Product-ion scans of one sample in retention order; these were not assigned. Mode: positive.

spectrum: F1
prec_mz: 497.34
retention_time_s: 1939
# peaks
104.107 : 47 | 105.111 : 3 | 125.000 : 5 | 184.073 : 100 | 185.077 : 6 | 227.201 : 44 | 228.204 : 9 | 313.273 : 3 | 478.329 : 5
$$$$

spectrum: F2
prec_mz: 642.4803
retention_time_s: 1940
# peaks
89.060 : 19 | 133.086 : 6 | 171.138 : 10 | 255.232 : 100 | 256.235 : 19
$$$$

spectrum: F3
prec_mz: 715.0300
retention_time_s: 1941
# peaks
149.023 : 5 | 175.133 : 4 | 227.200 : 28 | 255.232 : 100 | 256.235 : 20 | 257.237 : 3
$$$$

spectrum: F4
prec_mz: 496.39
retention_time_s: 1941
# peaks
104.107 : 45 | 125.000 : 4 | 184.073 : 100 | 185.077 : 7 | 227.200 : 51 | 228.204 : 9 | 255.232 : 4 | 256.235 : 4 | 478.329 : 5
$$$$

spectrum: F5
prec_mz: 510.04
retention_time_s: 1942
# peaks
117.091 : 3 | 184.073 : 31 | 255.232 : 100 | 256.235 : 18
$$$$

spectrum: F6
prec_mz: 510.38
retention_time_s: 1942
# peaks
184.073 : 24 | 255.232 : 100 | 256.235 : 17
$$$$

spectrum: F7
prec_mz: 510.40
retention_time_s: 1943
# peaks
117.091 : 4 | 184.073 : 30 | 255.232 : 100 | 256.235 : 19
$$$$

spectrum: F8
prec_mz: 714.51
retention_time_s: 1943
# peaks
175.133 : 3 | 227.200 : 17 | 255.232 : 100 | 256.235 : 22
$$$$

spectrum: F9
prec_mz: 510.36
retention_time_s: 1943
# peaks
117.091 : 3 | 184.073 : 25 | 255.232 : 100 | 256.235 : 18
$$$$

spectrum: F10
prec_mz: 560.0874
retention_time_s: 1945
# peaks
116.079 : 4 | 117.091 : 100 | 118.095 : 7 | 133.086 : 12 | 157.122 : 37 | 159.138 : 6 | 175.075 : 6 | 175.133 : 74 | 176.136 : 7 | 233.174 : 32
234.178 : 6 | 291.216 : 7 | 307.263 : 7 | 309.226 : 5 | 309.279 : 7 | 367.268 : 6 | 389.249 : 10 | 417.139 : 6 | 425.310 : 5 | 435.149 : 5
447.291 : 9 | 505.333 : 10
$$$$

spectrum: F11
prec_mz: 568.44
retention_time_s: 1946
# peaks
133.086 : 6 | 157.122 : 3 | 175.133 : 7 | 227.201 : 25 | 255.232 : 100 | 256.235 : 18
$$$$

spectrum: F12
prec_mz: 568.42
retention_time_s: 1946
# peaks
133.086 : 6 | 157.122 : 3 | 175.133 : 5 | 227.201 : 30 | 228.204 : 3 | 255.232 : 100 | 256.235 : 20
$$$$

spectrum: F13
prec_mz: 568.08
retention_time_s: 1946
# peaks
133.086 : 5 | 175.133 : 5 | 227.201 : 28 | 228.204 : 4 | 255.232 : 100 | 256.235 : 19
$$$$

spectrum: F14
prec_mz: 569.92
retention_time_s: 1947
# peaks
133.086 : 10 | 175.133 : 4 | 227.201 : 39 | 228.204 : 10 | 255.232 : 100 | 256.235 : 20
$$$$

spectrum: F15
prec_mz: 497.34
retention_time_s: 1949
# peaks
104.107 : 47 | 105.111 : 3 | 125.000 : 5 | 184.073 : 100 | 185.077 : 6 | 227.201 : 36 | 228.204 : 7 | 478.329 : 5
$$$$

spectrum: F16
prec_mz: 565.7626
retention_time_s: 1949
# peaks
117.091 : 32 | 125.000 : 14 | 133.086 : 21 | 157.122 : 11 | 169.026 : 8 | 173.072 : 7 | 174.072 : 7 | 175.133 : 24 | 177.113 : 5 | 203.093 : 5
227.201 : 100 | 231.114 : 6 | 233.174 : 10 | 255.232 : 30 | 264.065 : 8 | 304.097 : 8 | 309.279 : 6 | 362.138 : 12 | 363.142 : 6 | 407.817 : 10
425.828 : 14 | 481.817 : 9
$$$$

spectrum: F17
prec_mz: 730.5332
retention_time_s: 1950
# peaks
89.060 : 23 | 133.086 : 7 | 255.232 : 100 | 256.235 : 19
$$$$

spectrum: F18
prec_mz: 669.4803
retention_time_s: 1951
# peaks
59.050 : 3 | 87.045 : 3 | 89.060 : 21 | 133.086 : 5 | 255.232 : 100 | 256.235 : 18
$$$$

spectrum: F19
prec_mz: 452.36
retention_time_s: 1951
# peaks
115.076 : 3 | 117.091 : 5 | 133.086 : 3 | 149.023 : 5 | 227.200 : 100 | 228.204 : 16 | 255.232 : 11 | 256.235 : 16 | 313.273 : 22
$$$$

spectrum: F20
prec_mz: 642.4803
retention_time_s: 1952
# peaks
89.060 : 19 | 133.086 : 6 | 171.138 : 49 | 172.141 : 6 | 255.232 : 100 | 256.235 : 19
$$$$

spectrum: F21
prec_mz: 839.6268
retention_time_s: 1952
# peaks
116.079 : 5 | 117.091 : 100 | 118.095 : 6 | 133.086 : 16 | 157.122 : 35 | 158.126 : 4 | 159.138 : 8 | 173.060 : 4 | 175.133 : 66 | 176.136 : 7
233.175 : 24 | 251.185 : 5 | 299.060 : 6 | 307.262 : 5 | 309.226 : 5 | 367.268 : 5
$$$$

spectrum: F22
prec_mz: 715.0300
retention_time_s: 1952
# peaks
175.133 : 3 | 227.200 : 17 | 255.232 : 100 | 256.235 : 21
$$$$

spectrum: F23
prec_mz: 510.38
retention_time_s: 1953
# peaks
117.091 : 3 | 133.086 : 3 | 184.073 : 28 | 255.232 : 100 | 256.235 : 18
$$$$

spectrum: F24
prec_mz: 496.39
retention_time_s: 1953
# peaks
104.107 : 53 | 125.000 : 4 | 184.073 : 100 | 185.077 : 6 | 227.200 : 32 | 228.204 : 5 | 255.232 : 3 | 256.235 : 4 | 313.273 : 3 | 478.329 : 5
$$$$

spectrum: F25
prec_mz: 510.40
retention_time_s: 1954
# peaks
117.091 : 4 | 184.073 : 27 | 255.232 : 100 | 256.235 : 18
$$$$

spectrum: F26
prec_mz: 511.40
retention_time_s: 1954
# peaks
117.091 : 3 | 184.073 : 26 | 255.232 : 100 | 256.235 : 21
$$$$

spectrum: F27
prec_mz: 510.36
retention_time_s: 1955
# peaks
117.091 : 4 | 184.073 : 31 | 255.232 : 100 | 256.235 : 19
$$$$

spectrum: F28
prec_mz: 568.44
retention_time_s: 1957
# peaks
133.086 : 7 | 157.122 : 7 | 175.133 : 13 | 227.200 : 68 | 228.204 : 9 | 233.175 : 4 | 255.232 : 100 | 256.235 : 18 | 362.139 : 4
$$$$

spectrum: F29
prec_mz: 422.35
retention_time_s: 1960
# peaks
89.060 : 7 | 127.112 : 9 | 133.086 : 5 | 149.023 : 25 | 227.200 : 7 | 255.232 : 100 | 256.235 : 19
$$$$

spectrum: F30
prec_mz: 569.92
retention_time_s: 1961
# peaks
133.086 : 11 | 157.122 : 8 | 175.133 : 14 | 227.200 : 62 | 228.204 : 13 | 233.174 : 4 | 255.232 : 100 | 256.235 : 21 | 307.263 : 4 | 362.140 : 4
$$$$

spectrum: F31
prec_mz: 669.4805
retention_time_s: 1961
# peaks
89.060 : 20 | 133.086 : 6 | 255.232 : 100 | 256.235 : 19
$$$$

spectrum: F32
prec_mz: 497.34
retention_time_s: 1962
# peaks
104.107 : 52 | 105.111 : 3 | 117.091 : 4 | 125.000 : 5 | 133.086 : 4 | 184.073 : 100 | 185.077 : 7 | 227.201 : 66 | 228.204 : 11 | 313.273 : 3
478.329 : 5
$$$$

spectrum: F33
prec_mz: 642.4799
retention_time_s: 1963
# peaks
89.060 : 18 | 133.086 : 6 | 171.138 : 6 | 255.232 : 100 | 256.235 : 19
$$$$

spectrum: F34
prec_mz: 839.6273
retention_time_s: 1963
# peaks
116.080 : 5 | 117.091 : 100 | 118.095 : 6 | 133.086 : 22 | 157.122 : 34 | 158.126 : 4 | 159.138 : 8 | 173.060 : 7 | 175.076 : 4 | 175.133 : 65
176.136 : 8 | 233.174 : 21 | 251.186 : 4 | 299.061 : 10 | 307.262 : 6 | 309.227 : 5 | 367.269 : 4 | 505.334 : 5 | 563.375 : 6 | 621.415 : 5
737.502 : 5 | 795.545 : 5
$$$$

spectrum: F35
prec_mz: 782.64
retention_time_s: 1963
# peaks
171.138 : 15 | 175.133 : 12 | 199.169 : 17 | 307.263 : 12 | 386.326 : 9 | 430.353 : 9 | 448.363 : 15 | 492.390 : 16 | 500.467 : 12 | 536.416 : 11
544.494 : 13 | 580.442 : 12 | 588.520 : 22 | 632.546 : 32 | 633.550 : 13 | 676.572 : 31 | 677.575 : 16 | 720.598 : 17 | 721.602 : 9 | 764.624 : 45
765.628 : 24 | 782.635 : 100
$$$$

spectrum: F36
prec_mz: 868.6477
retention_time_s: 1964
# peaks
133.086 : 29 | 157.122 : 31 | 175.133 : 56 | 233.175 : 16 | 254.248 : 17 | 386.326 : 16 | 430.352 : 22 | 448.363 : 18 | 474.378 : 33 | 492.389 : 32
518.405 : 23 | 526.482 : 17 | 536.415 : 35 | 580.442 : 31 | 588.520 : 37 | 624.469 : 24 | 632.545 : 49 | 676.572 : 55 | 720.599 : 58 | 764.624 : 44
808.650 : 54 | 852.677 : 100
$$$$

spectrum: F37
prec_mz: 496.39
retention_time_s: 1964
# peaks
104.107 : 49 | 125.000 : 4 | 133.086 : 4 | 184.073 : 100 | 185.077 : 6 | 227.200 : 68 | 228.204 : 12 | 255.231 : 5 | 256.235 : 7 | 313.273 : 3
478.329 : 5
$$$$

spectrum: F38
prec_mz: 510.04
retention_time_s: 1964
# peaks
184.073 : 35 | 241.216 : 4 | 255.232 : 100 | 256.235 : 19
$$$$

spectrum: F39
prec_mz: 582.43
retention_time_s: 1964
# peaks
133.086 : 5 | 175.133 : 3 | 227.200 : 52 | 255.232 : 100 | 256.235 : 20
$$$$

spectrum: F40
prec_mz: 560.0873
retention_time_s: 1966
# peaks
117.091 : 100 | 118.095 : 3 | 133.086 : 17 | 157.122 : 32 | 159.138 : 7 | 173.059 : 4 | 175.133 : 73 | 176.136 : 4 | 233.175 : 27 | 251.186 : 5
291.217 : 4 | 299.062 : 4 | 307.263 : 9 | 309.228 : 4 | 309.277 : 4 | 310.189 : 3 | 367.268 : 4 | 447.292 : 10 | 505.338 : 13 | 558.359 : 18
$$$$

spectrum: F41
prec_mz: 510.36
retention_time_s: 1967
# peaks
117.091 : 3 | 133.086 : 3 | 184.073 : 37 | 255.232 : 100 | 256.235 : 19
$$$$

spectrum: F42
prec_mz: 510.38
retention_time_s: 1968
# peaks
184.073 : 35 | 255.232 : 100 | 256.235 : 19
$$$$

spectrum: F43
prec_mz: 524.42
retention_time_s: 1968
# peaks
113.060 : 5 | 133.086 : 9 | 184.073 : 15 | 227.201 : 40 | 228.204 : 4 | 255.232 : 100 | 256.235 : 18 | 359.028 : 4 | 407.816 : 3 | 425.827 : 7
$$$$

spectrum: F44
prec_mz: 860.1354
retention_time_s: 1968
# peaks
131.070 : 3 | 133.086 : 24 | 157.122 : 64 | 158.126 : 8 | 159.138 : 12 | 173.060 : 8 | 173.118 : 4 | 175.133 : 100 | 176.136 : 8 | 177.113 : 7
233.175 : 34 | 234.177 : 5 | 251.185 : 3 | 291.217 : 4 | 299.061 : 4 | 307.263 : 4 | 309.226 : 4 | 309.279 : 4
$$$$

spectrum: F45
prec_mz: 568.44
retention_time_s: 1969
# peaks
118.095 : 4 | 133.086 : 8 | 157.122 : 15 | 175.133 : 28 | 176.137 : 3 | 227.201 : 51 | 228.204 : 6 | 233.175 : 9 | 255.232 : 100 | 256.235 : 18
$$$$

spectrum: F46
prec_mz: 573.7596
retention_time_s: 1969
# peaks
133.086 : 18 | 137.107 : 3 | 157.122 : 47 | 158.126 : 6 | 159.138 : 5 | 173.117 : 3 | 175.133 : 100 | 176.136 : 8 | 233.174 : 32 | 251.185 : 7
291.215 : 4 | 307.263 : 4 | 309.227 : 6 | 362.138 : 4 | 367.271 : 7 | 431.155 : 8 | 449.165 : 11
$$$$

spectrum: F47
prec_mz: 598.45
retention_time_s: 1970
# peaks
89.060 : 10 | 133.086 : 5 | 171.138 : 10 | 255.232 : 100 | 256.235 : 19
$$$$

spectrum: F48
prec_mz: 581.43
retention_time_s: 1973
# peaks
133.086 : 3 | 157.122 : 6 | 171.138 : 12 | 175.133 : 12 | 233.175 : 4 | 255.232 : 100 | 256.235 : 20
$$$$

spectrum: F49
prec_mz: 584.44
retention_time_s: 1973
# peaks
133.086 : 6 | 157.122 : 6 | 175.133 : 16 | 227.201 : 100 | 228.204 : 15 | 233.175 : 6 | 255.232 : 22 | 256.235 : 22 | 362.140 : 4
$$$$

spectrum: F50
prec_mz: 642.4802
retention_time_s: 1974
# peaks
89.060 : 15 | 133.086 : 6 | 255.232 : 100 | 256.235 : 19
$$$$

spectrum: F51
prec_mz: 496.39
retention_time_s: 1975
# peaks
104.107 : 52 | 105.111 : 3 | 115.076 : 3 | 117.091 : 5 | 125.000 : 4 | 133.086 : 5 | 184.073 : 100 | 185.077 : 6 | 227.201 : 61 | 228.204 : 10
255.232 : 11 | 256.235 : 15 | 313.273 : 4 | 478.330 : 6
$$$$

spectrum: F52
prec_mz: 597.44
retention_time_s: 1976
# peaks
133.086 : 3 | 171.138 : 20 | 255.232 : 100 | 256.235 : 15
$$$$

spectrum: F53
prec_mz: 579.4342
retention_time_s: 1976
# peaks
133.086 : 5 | 157.122 : 12 | 171.138 : 33 | 172.141 : 4 | 175.133 : 25 | 233.174 : 10 | 255.232 : 100 | 505.335 : 4
$$$$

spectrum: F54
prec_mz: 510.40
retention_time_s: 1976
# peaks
184.073 : 27 | 255.232 : 100 | 256.235 : 20
$$$$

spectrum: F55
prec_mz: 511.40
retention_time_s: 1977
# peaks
184.073 : 22 | 255.232 : 100 | 256.235 : 20
$$$$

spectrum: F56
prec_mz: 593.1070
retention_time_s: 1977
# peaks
125.000 : 17 | 133.086 : 28 | 157.122 : 18 | 169.026 : 11 | 173.072 : 10 | 175.133 : 36 | 202.092 : 9 | 227.201 : 23 | 233.174 : 13 | 239.095 : 20
255.232 : 100 | 264.065 : 10 | 268.978 : 9 | 283.263 : 13 | 285.009 : 62 | 286.010 : 13 | 299.062 : 36 | 307.263 : 14 | 309.278 : 10 | 355.070 : 26
356.072 : 9 | 362.139 : 18
$$$$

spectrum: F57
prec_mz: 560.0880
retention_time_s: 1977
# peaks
116.079 : 3 | 117.091 : 100 | 118.095 : 6 | 125.000 : 6 | 133.086 : 18 | 157.122 : 34 | 159.138 : 8 | 173.060 : 7 | 173.118 : 6 | 175.133 : 71
176.137 : 7 | 233.175 : 28 | 234.177 : 3 | 251.185 : 6 | 291.216 : 9 | 299.061 : 6 | 307.262 : 11 | 309.227 : 6 | 367.268 : 8 | 389.250 : 3
505.334 : 7 | 558.361 : 26
$$$$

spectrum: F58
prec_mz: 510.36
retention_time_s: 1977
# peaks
184.073 : 26 | 255.232 : 100 | 256.235 : 19
$$$$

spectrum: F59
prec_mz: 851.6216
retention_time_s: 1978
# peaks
118.095 : 16 | 133.086 : 34 | 157.123 : 78 | 158.126 : 5 | 159.138 : 8 | 173.060 : 8 | 173.118 : 5 | 175.077 : 4 | 175.133 : 100 | 176.137 : 15
177.113 : 5 | 227.200 : 3 | 233.174 : 26 | 264.064 : 4 | 291.214 : 3 | 299.061 : 25 | 300.061 : 6 | 307.264 : 7 | 309.228 : 4 | 317.068 : 3
355.072 : 3 | 390.255 : 3
$$$$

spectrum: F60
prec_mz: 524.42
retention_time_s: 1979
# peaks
113.060 : 5 | 133.086 : 5 | 184.074 : 13 | 227.201 : 41 | 228.204 : 5 | 255.232 : 100 | 256.235 : 18 | 359.028 : 4 | 407.817 : 4 | 425.827 : 9
481.815 : 3
$$$$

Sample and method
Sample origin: Theonella swinhoei
Acquired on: Q Exactive
Preparation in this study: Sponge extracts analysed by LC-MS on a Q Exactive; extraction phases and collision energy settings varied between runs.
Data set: Theonella swinhoei (white chemotype)
